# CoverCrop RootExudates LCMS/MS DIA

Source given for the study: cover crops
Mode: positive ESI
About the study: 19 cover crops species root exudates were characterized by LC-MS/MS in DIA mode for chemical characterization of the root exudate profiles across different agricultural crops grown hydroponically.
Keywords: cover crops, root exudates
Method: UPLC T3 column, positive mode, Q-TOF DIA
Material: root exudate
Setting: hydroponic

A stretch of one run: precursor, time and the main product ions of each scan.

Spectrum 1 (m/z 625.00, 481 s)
119.0858 = 11
149.0238 = 9
177.1274 = 7
205.1228 = 8
207.0658 = 11
229.0477 = 5
265.1439 = 7
409.1836 = 33
410.1870 = 6
411.1996 = 100
412.2026 = 23
437.1935 = 28
438.1973 = 7
563.3770 = 19
564.3801 = 5
601.1316 = 21
602.1353 = 6
607.4022 = 5

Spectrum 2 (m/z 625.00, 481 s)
119.0857 = 6
149.0234 = 5
177.1275 = 6
205.1226 = 8
207.0655 = 6
265.1437 = 6
399.1993 = 3
409.1833 = 23
410.1870 = 5
411.1998 = 100
412.2028 = 16
437.1936 = 16
438.1974 = 4
563.3765 = 12
564.3802 = 3
601.1313 = 10
602.1346 = 3
607.4024 = 4

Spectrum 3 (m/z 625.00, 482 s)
119.0858 = 4
149.0237 = 3
177.1276 = 7
205.1230 = 8
207.0662 = 4
265.1437 = 6
399.1994 = 3
409.1836 = 15
410.1874 = 3
411.1996 = 100
412.2014 = 17
413.2043 = 2
435.1053 = 2
437.1941 = 8
563.3769 = 8
564.3796 = 2
601.1321 = 4
607.4019 = 3

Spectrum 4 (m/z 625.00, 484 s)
149.0240 = 2
177.1275 = 8
205.1227 = 10
207.0660 = 3
237.1488 = 2
265.1438 = 7
268.2642 = 3
314.2849 = 2
335.2196 = 2
353.1730 = 21
354.1765 = 4
399.1994 = 6
411.1999 = 100
411.4046 = 4
412.2030 = 22
413.2043 = 3
437.1943 = 2
563.3772 = 3

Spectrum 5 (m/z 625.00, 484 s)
149.0237 = 2
159.1172 = 2
177.1274 = 8
189.0912 = 3
205.1228 = 9
207.0660 = 3
265.1442 = 6
268.2638 = 13
314.2847 = 2
335.2198 = 2
353.1729 = 30
354.1766 = 6
399.1996 = 7
411.1995 = 100
411.4044 = 4
412.2027 = 22
413.2046 = 3
563.3759 = 2

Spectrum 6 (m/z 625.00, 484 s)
121.1014 = 2
159.1169 = 2
177.1274 = 9
189.0909 = 2
205.1227 = 9
207.0660 = 3
237.1483 = 2
265.1440 = 6
268.2642 = 25
269.2672 = 4
353.1728 = 23
354.1765 = 5
399.1998 = 5
411.1994 = 100
412.2040 = 14
473.3011 = 2

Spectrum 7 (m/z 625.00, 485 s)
121.1014 = 2
159.1171 = 2
177.1277 = 9
205.1230 = 10
207.0662 = 2
265.1443 = 6
268.2643 = 27
269.2677 = 5
353.1732 = 12
354.1767 = 2
399.1994 = 3
411.1996 = 100
412.2030 = 18
473.3024 = 2

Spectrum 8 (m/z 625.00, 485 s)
159.1172 = 2
177.1275 = 8
205.1229 = 9
265.1440 = 5
268.2639 = 24
269.2679 = 5
353.1726 = 5
411.1992 = 100
412.2034 = 18
413.2040 = 3

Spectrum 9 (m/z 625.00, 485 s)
177.1279 = 8
205.1227 = 8
265.1439 = 5
268.2642 = 17
269.2674 = 3
411.1993 = 100
412.2025 = 18
413.2077 = 3

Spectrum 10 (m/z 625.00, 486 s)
177.1277 = 7
205.1228 = 7
265.1438 = 5
268.2641 = 11
269.2673 = 2
411.1996 = 100
412.2046 = 21
413.2047 = 3

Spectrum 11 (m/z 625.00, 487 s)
149.0239 = 5
177.1271 = 4
191.1068 = 4
201.0475 = 3
205.1232 = 4
207.0661 = 7
265.1076 = 9
265.1451 = 4
279.0942 = 3
409.1841 = 15
410.1877 = 3
411.1995 = 100
411.4047 = 3
412.2031 = 19
413.2048 = 3
441.2264 = 4
561.3618 = 6
563.3752 = 2

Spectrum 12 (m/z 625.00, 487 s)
84.9605 = 3
149.0240 = 8
191.1069 = 5
201.0473 = 3
207.0654 = 13
265.1081 = 25
265.1464 = 4
266.1118 = 3
279.0950 = 4
409.1843 = 22
410.1880 = 4
411.1995 = 100
412.2032 = 19
413.2056 = 3
441.2257 = 11
561.3618 = 9
563.3738 = 3
573.1751 = 3

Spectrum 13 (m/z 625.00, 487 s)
149.0236 = 15
191.1073 = 5
201.0480 = 5
207.0661 = 24
265.1081 = 55
266.1111 = 8
279.0939 = 5
314.2857 = 5
409.1844 = 33
410.1876 = 6
411.1999 = 100
412.2037 = 19
413.1252 = 5
441.2254 = 22
442.2285 = 5
471.1668 = 6
561.3611 = 13
563.3749 = 5

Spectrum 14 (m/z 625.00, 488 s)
84.9609 = 6
149.0240 = 22
201.0472 = 7
207.0663 = 33
265.1081 = 94
266.1116 = 13
279.0943 = 7
314.2859 = 6
401.1744 = 14
409.1846 = 39
410.1894 = 7
411.2001 = 100
412.2039 = 20
413.1255 = 6
441.2260 = 31
442.2309 = 7
471.1670 = 9
561.3619 = 18

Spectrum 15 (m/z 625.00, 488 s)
149.0242 = 18
177.1273 = 6
205.1228 = 7
207.0660 = 28
265.1083 = 81
266.1110 = 11
279.0953 = 5
283.1696 = 5
314.2852 = 5
323.1612 = 6
401.1738 = 19
409.1843 = 29
410.1880 = 6
411.1998 = 100
412.2037 = 20
441.2260 = 22
471.1670 = 9
561.3612 = 14

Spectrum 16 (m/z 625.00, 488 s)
149.0242 = 12
177.1272 = 6
205.1230 = 7
207.0663 = 19
255.2331 = 5
265.1081 = 49
265.1468 = 4
266.1117 = 7
283.1708 = 4
323.1617 = 4
401.1736 = 19
402.1771 = 4
409.1844 = 19
411.2001 = 100
412.2036 = 20
441.2260 = 10
471.1668 = 5
561.3627 = 9

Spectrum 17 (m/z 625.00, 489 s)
149.0239 = 8
177.1275 = 6
205.1224 = 7
207.0659 = 12
255.2326 = 4
265.1078 = 29
265.1465 = 4
266.1115 = 4
337.1632 = 4
397.1992 = 7
401.1732 = 15
402.1768 = 4
409.1841 = 14
411.1996 = 100
411.4049 = 3
412.2034 = 20
441.2260 = 4
561.3616 = 6

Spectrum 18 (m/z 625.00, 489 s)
105.0704 = 3
149.0238 = 6
177.1275 = 6
191.1071 = 3
205.1225 = 7
207.0659 = 10
265.1080 = 21
265.1457 = 4
266.1117 = 3
337.1641 = 4
397.1996 = 12
401.1729 = 10
409.1841 = 12
411.1998 = 100
411.4052 = 3
412.2031 = 20
413.2057 = 3
561.3618 = 5

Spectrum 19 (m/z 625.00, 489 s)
105.0703 = 3
149.0242 = 5
177.1275 = 6
191.1076 = 3
205.1231 = 6
207.0659 = 9
265.1081 = 19
265.1452 = 4
337.1636 = 4
397.1993 = 16
398.2038 = 3
401.1739 = 7
409.1844 = 11
411.1999 = 100
411.4052 = 3
412.2031 = 20
413.2048 = 3
561.3612 = 4

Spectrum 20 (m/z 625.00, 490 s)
105.0702 = 3
149.0239 = 5
163.1127 = 3
177.1272 = 4
191.1068 = 4
205.1230 = 5
207.0660 = 10
265.1082 = 21
265.1454 = 3
337.1630 = 4
397.1994 = 19
398.2025 = 4
401.1727 = 4
409.1842 = 11
411.1995 = 100
411.4047 = 3
412.2033 = 20
561.3617 = 4

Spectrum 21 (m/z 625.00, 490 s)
105.0703 = 3
149.0237 = 6
163.1120 = 4
177.1268 = 3
191.1071 = 4
205.1232 = 4
207.0659 = 11
265.1078 = 23
266.1112 = 3
335.2197 = 3
337.1638 = 4
397.1991 = 18
398.2025 = 4
409.1844 = 11
411.1996 = 100
411.4050 = 3
412.2032 = 19
561.3613 = 4

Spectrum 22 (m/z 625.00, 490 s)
105.0704 = 3
149.0239 = 6
163.1124 = 5
191.1070 = 5
207.0660 = 11
265.1083 = 21
266.1123 = 3
335.2194 = 4
397.1993 = 15
398.2030 = 3
399.2007 = 3
409.1844 = 10
411.1998 = 100
411.4050 = 3
412.2029 = 19
413.2045 = 3
423.2004 = 3
561.3625 = 3

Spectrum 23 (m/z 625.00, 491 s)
91.0543 = 3
105.0702 = 3
149.0239 = 7
163.1128 = 5
191.1073 = 6
207.0658 = 12
251.1296 = 3
265.1080 = 22
279.0945 = 3
335.2202 = 4
397.1996 = 10
409.1841 = 10
411.1997 = 100
412.2031 = 20
413.2062 = 3
423.1993 = 4
485.2516 = 6
561.3621 = 3

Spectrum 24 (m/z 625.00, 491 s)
84.9602 = 3
105.0707 = 4
149.0238 = 8
163.1124 = 5
191.1063 = 5
201.0474 = 4
207.0662 = 14
256.3006 = 8
265.1077 = 23
279.0936 = 3
397.2000 = 5
401.1738 = 7
409.1847 = 11
411.1996 = 100
412.2025 = 19
423.2001 = 5
485.2515 = 17
486.2556 = 4

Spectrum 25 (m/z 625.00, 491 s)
84.9601 = 4
105.0702 = 4
149.0239 = 9
163.1120 = 6
191.1067 = 5
201.0471 = 4
207.0656 = 17
256.3011 = 19
265.1080 = 29
279.0947 = 5
401.1728 = 21
402.1768 = 5
409.1850 = 15
411.1994 = 100
412.2031 = 21
423.1999 = 8
485.2518 = 34
486.2556 = 9

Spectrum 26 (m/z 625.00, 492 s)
105.0700 = 6
149.0238 = 10
163.1124 = 6
201.0473 = 5
207.0660 = 19
256.3009 = 32
257.3048 = 6
265.1079 = 34
279.0951 = 5
314.2855 = 5
401.1733 = 45
402.1771 = 10
409.1851 = 16
411.2001 = 100
412.2036 = 19
423.2004 = 9
485.2520 = 52
486.2557 = 13

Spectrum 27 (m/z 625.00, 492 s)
84.9603 = 5
105.0698 = 6
149.0242 = 12
163.1126 = 7
207.0663 = 20
256.3009 = 39
257.3047 = 6
265.1082 = 34
314.2853 = 5
337.1642 = 5
401.1735 = 76
402.1770 = 19
409.1842 = 18
411.1999 = 100
412.2032 = 20
423.2001 = 11
485.2524 = 60
486.2555 = 16

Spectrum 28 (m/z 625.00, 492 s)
105.0702 = 6
149.0237 = 10
163.1120 = 6
201.0476 = 6
207.0656 = 17
256.3008 = 34
257.3039 = 6
265.1077 = 28
279.0955 = 6
337.1632 = 7
401.1732 = 100
402.1767 = 24
409.1838 = 15
411.1997 = 95
412.2032 = 19
423.1996 = 10
485.2520 = 47
486.2555 = 12

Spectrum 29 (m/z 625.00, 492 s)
84.9601 = 5
91.0550 = 7
149.0242 = 9
163.1124 = 7
207.0657 = 14
256.3004 = 22
265.1077 = 20
279.0941 = 6
314.2844 = 5
337.1635 = 8
401.1732 = 100
402.1767 = 25
409.1840 = 12
411.1998 = 93
412.2034 = 18
423.2006 = 8
485.2518 = 27
486.2543 = 7

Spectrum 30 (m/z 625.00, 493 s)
91.0547 = 13
149.0238 = 9
163.1121 = 7
207.0663 = 13
212.2377 = 7
256.3010 = 16
265.1082 = 17
279.0934 = 5
304.3015 = 16
314.2855 = 6
337.1629 = 8
401.1732 = 98
402.1772 = 24
409.1849 = 11
411.1998 = 100
412.2031 = 20
423.2005 = 6
485.2520 = 15

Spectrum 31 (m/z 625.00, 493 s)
91.0546 = 19
149.0238 = 7
163.1123 = 7
207.0660 = 11
212.2380 = 15
256.3009 = 9
265.1078 = 13
279.0940 = 6
304.3007 = 30
305.3041 = 6
337.1640 = 7
401.1729 = 73
402.1768 = 18
409.1848 = 8
411.1996 = 100
412.2033 = 20
441.2256 = 11
485.2516 = 6

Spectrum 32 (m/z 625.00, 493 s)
91.0544 = 22
105.0704 = 5
149.0240 = 7
163.1123 = 7
201.0474 = 5
207.0658 = 10
212.2380 = 21
265.1078 = 11
304.3007 = 38
305.3043 = 8
339.1787 = 6
401.1730 = 50
402.1767 = 11
409.1845 = 7
411.1996 = 100
412.2032 = 20
441.2252 = 28
442.2292 = 6

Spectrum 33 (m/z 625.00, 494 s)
91.0546 = 21
105.0707 = 5
149.0239 = 6
163.1120 = 6
207.0660 = 9
212.2382 = 20
265.1078 = 9
304.3009 = 38
305.3043 = 8
339.1783 = 11
401.1731 = 35
402.1765 = 8
409.1843 = 6
411.1998 = 100
412.2032 = 20
441.2257 = 56
442.2294 = 14
529.2768 = 7

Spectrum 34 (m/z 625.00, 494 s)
91.0546 = 18
105.0700 = 6
149.0239 = 6
163.1122 = 6
191.1069 = 5
207.0660 = 8
212.2380 = 14
265.1079 = 7
304.3004 = 28
305.3036 = 6
339.1786 = 18
401.1727 = 31
402.1760 = 8
411.1994 = 100
412.2030 = 20
441.2252 = 86
442.2287 = 21
529.2773 = 17

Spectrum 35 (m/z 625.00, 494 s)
91.0545 = 11
105.0702 = 7
149.0235 = 5
163.1125 = 5
207.0657 = 7
212.2376 = 8
265.1077 = 6
304.3009 = 16
337.1057 = 5
339.1787 = 24
401.1729 = 28
402.1770 = 6
411.1996 = 88
412.2028 = 17
441.2253 = 100
442.2287 = 24
529.2781 = 32
530.2806 = 10

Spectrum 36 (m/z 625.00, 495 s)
91.0548 = 7
105.0703 = 7
133.0878 = 5
163.1122 = 5
207.0659 = 7
265.1081 = 6
304.3006 = 9
315.1824 = 5
337.1059 = 10
339.1794 = 28
401.1733 = 25
402.1766 = 6
411.1998 = 78
412.2036 = 15
441.2258 = 100
442.2292 = 24
529.2782 = 50
530.2820 = 14

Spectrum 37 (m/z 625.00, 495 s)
91.0545 = 6
105.0703 = 9
149.0240 = 5
163.1124 = 5
207.0661 = 8
265.1088 = 7
337.1062 = 21
339.1786 = 37
401.1731 = 23
402.1779 = 6
409.1845 = 6
411.1998 = 88
412.2036 = 17
429.2827 = 5
441.2255 = 100
442.2290 = 25
529.2781 = 77
530.2812 = 21

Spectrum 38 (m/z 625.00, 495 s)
105.0340 = 6
105.0704 = 10
133.0870 = 6
149.0240 = 6
163.1127 = 7
207.0663 = 10
265.1080 = 8
337.1057 = 33
339.1788 = 35
401.1729 = 20
409.1836 = 7
411.1995 = 100
412.2029 = 19
429.2823 = 7
441.2253 = 76
442.2290 = 18
529.2776 = 86
530.2812 = 24

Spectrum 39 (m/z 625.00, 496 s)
105.0339 = 6
105.0705 = 7
149.0237 = 7
207.0661 = 10
265.1082 = 8
279.0949 = 6
337.1055 = 35
338.1090 = 6
339.1790 = 24
401.1735 = 17
409.1837 = 7
411.1998 = 100
412.2032 = 18
429.2822 = 7
441.2256 = 39
442.2296 = 9
529.2782 = 61
530.2812 = 17

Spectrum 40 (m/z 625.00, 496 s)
105.0346 = 5
105.0704 = 6
149.0243 = 6
163.1124 = 7
207.0665 = 9
265.1081 = 7
337.1059 = 28
338.1099 = 5
339.1791 = 15
401.1733 = 24
402.1777 = 6
409.1840 = 6
411.2000 = 100
412.2036 = 19
429.2837 = 8
441.2255 = 16
529.2787 = 35
530.2822 = 10

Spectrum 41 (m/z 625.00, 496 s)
91.0548 = 5
105.0706 = 5
149.0239 = 5
163.1121 = 6
201.0474 = 4
207.0664 = 8
265.1075 = 6
279.0951 = 5
337.1057 = 21
339.1794 = 13
401.1735 = 42
402.1768 = 11
409.1837 = 5
411.1999 = 100
412.2031 = 20
429.2829 = 8
441.2256 = 6
529.2793 = 17

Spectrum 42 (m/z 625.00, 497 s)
84.9600 = 5
105.0706 = 5
149.0238 = 7
163.1124 = 7
201.0476 = 5
207.0661 = 10
265.1073 = 6
279.0941 = 5
314.2855 = 5
337.1065 = 16
339.1791 = 17
401.1735 = 74
402.1772 = 18
411.2000 = 100
412.2037 = 19
429.2830 = 9
529.2767 = 9
573.3032 = 7

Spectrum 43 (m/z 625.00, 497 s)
84.9602 = 6
105.0700 = 6
149.0236 = 8
201.0467 = 6
207.0658 = 11
265.1086 = 8
279.0943 = 7
337.1071 = 8
339.1790 = 26
358.2357 = 6
401.1730 = 100
402.1766 = 24
411.1995 = 83
412.2032 = 16
429.2823 = 9
485.2530 = 12
573.3038 = 25
574.3073 = 7

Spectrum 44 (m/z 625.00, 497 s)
84.9600 = 6
105.0705 = 7
149.0240 = 8
201.0472 = 7
207.0664 = 12
265.1078 = 8
279.0950 = 6
339.1794 = 33
401.1734 = 100
402.1775 = 24
411.2004 = 58
412.2039 = 11
429.2826 = 8
485.2526 = 41
486.2558 = 10
497.2375 = 7
573.3047 = 57
574.3077 = 19

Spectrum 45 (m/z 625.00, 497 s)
105.0704 = 9
133.0874 = 8
149.0242 = 7
207.0661 = 10
265.1081 = 7
339.1786 = 33
401.1732 = 74
402.1770 = 18
411.2002 = 39
412.2037 = 7
429.2823 = 7
485.2523 = 98
486.2557 = 26
497.2366 = 12
573.3045 = 100
574.3080 = 31
575.3098 = 7
589.2798 = 8

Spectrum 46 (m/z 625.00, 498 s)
105.0705 = 6
133.0877 = 6
207.0661 = 5
210.0877 = 4
265.1083 = 4
339.1792 = 15
401.1732 = 24
402.1768 = 6
411.2000 = 18
485.2521 = 100
486.2556 = 26
487.2574 = 5
497.2383 = 8
551.3218 = 4
573.3045 = 73
574.3075 = 22
575.3107 = 5
589.2785 = 5

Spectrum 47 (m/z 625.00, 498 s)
105.0704 = 5
121.0658 = 3
133.0878 = 5
207.0662 = 3
210.0868 = 3
339.1789 = 8
401.1735 = 8
411.2003 = 13
485.2524 = 100
485.4753 = 3
486.2562 = 27
487.2581 = 5
497.2372 = 6
551.3222 = 3
573.3049 = 50
574.3079 = 16
575.3102 = 3
589.2787 = 4

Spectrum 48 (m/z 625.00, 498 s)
105.0706 = 4
121.0654 = 3
133.0881 = 4
207.0665 = 3
210.0873 = 3
339.1791 = 5
359.2091 = 3
401.1743 = 3
411.2003 = 12
412.2047 = 3
485.2524 = 100
485.4753 = 4
486.2560 = 27
487.2591 = 5
497.2381 = 6
573.3050 = 34
574.3084 = 11
589.2808 = 3

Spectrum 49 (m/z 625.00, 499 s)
105.0702 = 4
121.0654 = 3
133.0876 = 3
207.0662 = 3
210.0870 = 3
265.1080 = 3
339.1792 = 4
359.2089 = 3
411.2003 = 14
412.2037 = 3
485.2520 = 100
485.4749 = 4
486.2556 = 27
487.2580 = 5
497.2365 = 6
501.2256 = 3
573.3047 = 24
574.3076 = 7

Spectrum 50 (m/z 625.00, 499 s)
105.0703 = 4
121.0653 = 3
133.0885 = 4
207.0665 = 4
210.0873 = 4
265.1084 = 4
339.1792 = 3
359.2094 = 3
411.2003 = 17
412.2042 = 4
485.2522 = 100
485.4752 = 3
486.2558 = 26
487.2579 = 5
497.2374 = 8
573.3046 = 17
574.3085 = 5
617.3315 = 3

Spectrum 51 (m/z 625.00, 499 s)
105.0706 = 5
133.0878 = 4
149.0240 = 4
201.0475 = 3
207.0664 = 7
210.0877 = 6
265.1084 = 7
339.1801 = 4
411.2002 = 24
412.2034 = 5
485.2522 = 100
486.2559 = 25
487.2584 = 5
497.2369 = 13
573.3038 = 12
574.3073 = 4
617.3306 = 11
618.3361 = 4

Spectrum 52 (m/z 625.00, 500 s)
105.0700 = 8
133.0882 = 9
149.0238 = 9
201.0472 = 7
207.0661 = 14
210.0867 = 12
265.1085 = 16
279.0939 = 8
411.1997 = 36
412.2034 = 6
417.2824 = 7
471.1660 = 7
485.2517 = 100
486.2557 = 26
497.2368 = 27
573.3031 = 11
617.3302 = 56
618.3336 = 18

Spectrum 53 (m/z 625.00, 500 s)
105.0705 = 8
133.0868 = 7
149.0237 = 8
207.0659 = 12
210.0869 = 10
265.1091 = 14
281.1550 = 6
411.1999 = 20
417.2821 = 6
471.1656 = 6
485.2520 = 33
486.2555 = 8
497.2372 = 20
529.2793 = 10
595.3470 = 5
617.3307 = 100
618.3341 = 33
619.3356 = 8

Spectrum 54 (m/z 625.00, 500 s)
105.0704 = 6
133.0881 = 7
149.0240 = 5
207.0665 = 8
210.0874 = 6
211.1116 = 6
265.1087 = 10
281.1550 = 5
411.1997 = 9
485.2527 = 7
497.2371 = 13
529.2786 = 19
530.2820 = 5
595.3483 = 5
612.3758 = 5
617.3307 = 100
618.3347 = 33
619.3371 = 8

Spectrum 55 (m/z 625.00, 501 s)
105.0702 = 5
133.0877 = 7
207.0661 = 6
210.0875 = 5
211.1123 = 7
265.1088 = 10
266.1254 = 4
281.1542 = 4
411.1999 = 5
471.1661 = 4
497.2372 = 11
529.2783 = 39
530.2818 = 11
595.3492 = 6
612.3756 = 5
617.3307 = 100
618.3345 = 33
619.3371 = 8

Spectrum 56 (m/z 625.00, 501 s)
105.0705 = 7
133.0873 = 7
207.0665 = 7
210.0874 = 7
211.1120 = 10
265.1086 = 11
269.1547 = 5
411.2005 = 4
471.1670 = 5
497.2377 = 15
529.2783 = 87
530.2823 = 25
531.2832 = 5
595.3492 = 5
612.3766 = 5
617.3309 = 100
618.3348 = 33
619.3365 = 8

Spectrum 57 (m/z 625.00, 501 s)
105.0704 = 5
121.0650 = 3
133.0870 = 6
207.0663 = 4
210.0872 = 5
211.1118 = 7
265.1080 = 7
471.1659 = 3
497.2368 = 11
507.2964 = 3
529.2780 = 100
529.5107 = 3
530.2815 = 29
531.2834 = 6
545.2518 = 4
617.3306 = 49
618.3342 = 16
619.3358 = 4

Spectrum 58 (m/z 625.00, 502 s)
105.0703 = 4
121.0649 = 3
133.0875 = 4
207.0664 = 3
210.0871 = 5
211.1115 = 5
265.1085 = 6
471.1665 = 2
497.2371 = 10
498.2400 = 2
507.2962 = 3
529.2783 = 100
529.5108 = 4
530.2816 = 31
531.2838 = 6
545.2521 = 4
617.3307 = 23
618.3347 = 8

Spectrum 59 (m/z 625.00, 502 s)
105.0705 = 3
121.0654 = 3
133.0876 = 4
207.0662 = 3
210.0870 = 5
211.1121 = 4
265.1082 = 5
403.2338 = 2
497.2367 = 10
498.2410 = 2
507.2964 = 3
529.2787 = 100
530.2828 = 24
531.2866 = 4
545.2516 = 5
617.3307 = 11
618.3342 = 4

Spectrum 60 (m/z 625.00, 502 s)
105.0702 = 3
121.0653 = 3
133.0875 = 4
207.0664 = 3
210.0874 = 5
211.1112 = 3
265.1080 = 5
327.1685 = 3
397.1843 = 3
497.2373 = 11
498.2408 = 3
507.2968 = 3
529.2784 = 100
529.5111 = 4
530.2819 = 30
531.2834 = 5
545.2520 = 4
617.3313 = 5

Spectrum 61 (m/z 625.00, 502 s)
105.0707 = 5
121.0652 = 3
133.0879 = 5
207.0668 = 5
210.0870 = 5
265.1084 = 7
269.1548 = 3
327.1689 = 5
339.1788 = 4
397.1850 = 5
497.2371 = 13
507.2967 = 3
529.2785 = 100
529.5112 = 3
530.2820 = 28
531.2838 = 5
545.2519 = 4
617.3311 = 3

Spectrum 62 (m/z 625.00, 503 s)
105.0704 = 8
133.0879 = 10
149.0240 = 5
177.1131 = 4
207.0664 = 7
210.0876 = 6
265.1083 = 13
269.1554 = 6
327.1686 = 11
339.1779 = 6
397.1845 = 10
471.1668 = 5
497.2370 = 17
498.2400 = 4
529.2787 = 100
530.2819 = 29
531.2834 = 5
545.2543 = 4

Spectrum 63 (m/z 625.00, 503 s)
89.0601 = 8
105.0704 = 18
133.0879 = 23
149.0239 = 11
177.1127 = 10
207.0657 = 17
210.0876 = 8
265.1080 = 28
269.1551 = 13
327.1687 = 20
339.1771 = 12
397.1844 = 20
471.1663 = 12
497.2374 = 28
529.2784 = 100
530.2816 = 29
573.3043 = 28
574.3074 = 8

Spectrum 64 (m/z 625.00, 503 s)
105.0706 = 21
133.0876 = 26
149.0242 = 13
177.1131 = 12
207.0660 = 23
265.1084 = 34
269.1548 = 16
327.1687 = 18
339.1773 = 12
397.1850 = 19
412.3231 = 18
429.1906 = 11
471.1672 = 13
497.2374 = 24
529.2787 = 48
530.2808 = 14
573.3051 = 100
574.3087 = 32

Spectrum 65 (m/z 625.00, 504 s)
105.0703 = 8
133.0874 = 10
149.0239 = 6
177.1129 = 4
207.0665 = 10
265.1079 = 13
269.1548 = 6
397.1855 = 5
412.3224 = 10
429.1900 = 11
471.1658 = 5
497.2377 = 8
529.2783 = 7
551.3231 = 5
573.3052 = 100
574.3083 = 31
575.3118 = 7
589.2788 = 6

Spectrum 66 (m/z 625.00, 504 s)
105.0704 = 4
121.0654 = 3
133.0872 = 6
149.0238 = 4
177.1130 = 3
207.0660 = 6
265.1079 = 7
269.1547 = 3
412.3222 = 6
429.1896 = 12
430.1931 = 3
497.2368 = 4
551.3228 = 4
573.3047 = 100
573.5469 = 4
574.3080 = 32
575.3108 = 7
589.2787 = 6

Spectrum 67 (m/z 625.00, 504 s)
89.0603 = 3
105.0702 = 4
121.0649 = 4
133.0872 = 7
149.0236 = 4
177.1128 = 3
207.0660 = 6
265.1080 = 6
269.1541 = 4
412.3218 = 4
429.1892 = 17
430.1930 = 4
497.2369 = 4
551.3224 = 6
573.3047 = 100
574.3065 = 27
575.3090 = 5
589.2782 = 9

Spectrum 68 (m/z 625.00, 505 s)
89.0600 = 2
105.0704 = 3
121.0654 = 3
133.0872 = 5
149.0240 = 3
177.1125 = 2
207.0663 = 4
265.1083 = 4
269.1544 = 3
429.1892 = 14
430.1930 = 3
497.2374 = 3
551.3228 = 5
573.3044 = 100
574.3087 = 26
575.3110 = 6
589.2786 = 7
619.1827 = 2

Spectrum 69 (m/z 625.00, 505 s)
105.0705 = 3
121.0656 = 3
133.0869 = 4
149.0240 = 3
207.0663 = 4
265.1082 = 3
269.1546 = 3
429.1894 = 13
430.1931 = 3
497.2371 = 3
551.3228 = 4
573.3050 = 100
574.3107 = 29
575.3110 = 4
589.2789 = 5
619.1827 = 2

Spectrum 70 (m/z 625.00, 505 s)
105.0701 = 3
121.0651 = 2
133.0869 = 4
149.0237 = 3
177.1131 = 2
207.0660 = 4
265.1083 = 3
269.1544 = 3
429.1891 = 13
430.1928 = 3
497.2367 = 4
551.3218 = 3
573.3052 = 100
574.3072 = 27
575.3157 = 5
589.2784 = 4
619.1823 = 2

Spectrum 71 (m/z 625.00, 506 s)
105.0702 = 5
133.0869 = 9
149.0238 = 6
207.0659 = 9
210.0876 = 5
265.1083 = 7
269.1544 = 5
429.1892 = 22
430.1931 = 5
497.2365 = 11
551.3230 = 5
573.3044 = 100
574.3077 = 31
575.3101 = 6
589.2786 = 6
617.3303 = 4
619.1819 = 6
621.4198 = 5

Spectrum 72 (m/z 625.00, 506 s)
105.0704 = 8
133.0873 = 13
149.0239 = 10
207.0660 = 16
210.0875 = 14
265.1081 = 12
269.1543 = 8
429.1892 = 28
430.1940 = 6
497.2372 = 27
498.2402 = 6
573.3043 = 100
574.3074 = 31
575.3104 = 7
617.3306 = 26
618.3341 = 9
619.1823 = 10
621.4187 = 12

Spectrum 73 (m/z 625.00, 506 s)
105.0704 = 9
133.0870 = 15
149.0237 = 13
207.0658 = 19
210.0867 = 22
229.0480 = 7
265.1080 = 14
269.1544 = 8
429.1889 = 22
497.2363 = 41
498.2402 = 10
573.3039 = 59
574.3074 = 18
617.3303 = 100
618.3337 = 34
619.1812 = 11
619.3350 = 7
621.4190 = 19

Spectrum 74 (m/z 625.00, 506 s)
105.0703 = 4
133.0871 = 7
149.0238 = 5
207.0660 = 7
210.0870 = 9
265.1086 = 5
269.1547 = 4
429.1894 = 8
497.2365 = 18
498.2408 = 4
573.3048 = 10
595.3486 = 5
612.3755 = 4
617.3306 = 100
618.3344 = 34
619.1820 = 5
619.3361 = 8
621.4193 = 10
